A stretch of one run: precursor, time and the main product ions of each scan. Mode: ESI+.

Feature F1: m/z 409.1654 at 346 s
[409.165, 1000], [321.203, 350],
[339.212, 308], [292.900, 127],
[316.842, 113], [357.218, 96],
[370.871, 95], [321.890, 87],
[334.853, 86], [340.214, 83],
[151.123, 79], [169.065, 78],
[322.308, 71], [358.224, 71]

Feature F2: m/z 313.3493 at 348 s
[296.325, 1000], [276.902, 470],
[294.911, 432], [297.327, 312],
[183.062, 290], [298.202, 283],
[159.061, 281], [258.887, 220],
[267.090, 196], [137.980, 180],
[176.067, 134], [222.880, 132],
[106.087, 125], [104.929, 123]

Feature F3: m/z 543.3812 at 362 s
[272.194, 1000], [273.197, 250],
[270.177, 113], [288.186, 57]

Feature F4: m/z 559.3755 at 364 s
[288.187, 1000], [272.193, 513],
[270.176, 282], [289.194, 242],
[273.195, 148], [246.947, 126],
[150.136, 119], [322.211, 119],
[396.846, 118], [290.014, 116],
[533.265, 115], [176.067, 113],
[287.874, 113], [397.345, 110]

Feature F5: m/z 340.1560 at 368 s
[322.302, 1000], [186.054, 287],
[160.038, 269], [338.200, 246],
[190.027, 241], [224.906, 236],
[281.878, 213], [321.203, 198],
[251.230, 195], [297.899, 188],
[166.032, 170], [183.036, 170],
[276.911, 170], [57.903, 167]

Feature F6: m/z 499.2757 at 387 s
[499.276, 1000], [353.221, 500],
[183.094, 291], [329.148, 228],
[330.148, 104], [357.178, 92],
[184.068, 85], [169.047, 80],
[234.993, 79], [216.976, 75],
[211.124, 73], [350.018, 70],
[199.072, 62], [112.973, 60]

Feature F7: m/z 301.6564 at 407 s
[209.078, 1000], [245.098, 652],
[227.090, 516], [181.048, 458],
[185.003, 458], [212.914, 392],
[175.063, 374], [228.089, 370],
[263.108, 366], [219.059, 337],
[243.059, 304], [120.021, 271],
[226.892, 267], [61.891, 264]

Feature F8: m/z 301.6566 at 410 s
[209.079, 1000], [227.088, 919],
[299.214, 748], [287.109, 559],
[245.098, 527], [185.005, 518],
[212.914, 419], [135.113, 392],
[246.103, 378], [281.133, 329],
[111.118, 306], [167.038, 306],
[196.142, 306], [243.075, 297]

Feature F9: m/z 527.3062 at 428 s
[527.308, 1000], [381.251, 518],
[211.124, 434], [357.179, 214],
[382.252, 155], [358.188, 99],
[212.125, 87], [169.044, 76],
[383.248, 70], [452.784, 65],
[286.273, 58], [88.065, 56],
[291.140, 53], [443.298, 53]

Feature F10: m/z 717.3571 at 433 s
[717.356, 1000], [373.143, 461],
[391.147, 398], [575.494, 392],
[714.389, 392], [537.207, 329],
[715.373, 319], [715.409, 289],
[245.032, 231], [520.197, 224],
[409.162, 222], [503.229, 220],
[519.200, 187], [571.309, 178]

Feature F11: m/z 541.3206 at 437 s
[541.319, 1000], [395.267, 478],
[211.124, 204], [357.181, 204],
[225.140, 178], [371.195, 173],
[396.264, 124], [539.354, 101],
[169.043, 73], [188.054, 72],
[358.185, 70], [397.271, 67],
[372.195, 66], [212.130, 60]

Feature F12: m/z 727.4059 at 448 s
[727.406, 1000], [531.263, 130],
[435.291, 122], [583.237, 102],
[213.055, 83], [459.845, 83],
[391.090, 79], [715.184, 79],
[430.861, 75], [315.091, 73],
[581.352, 73], [582.205, 73],
[607.772, 72], [504.407, 71]

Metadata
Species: Pseudomonas aeruginosa
MS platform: maXis
Method: maXis
Extract: crude extract
Strain: clinical isolate
Dataset: Pseudomonas aeruginosa clinic isolates crude extraction Dataset
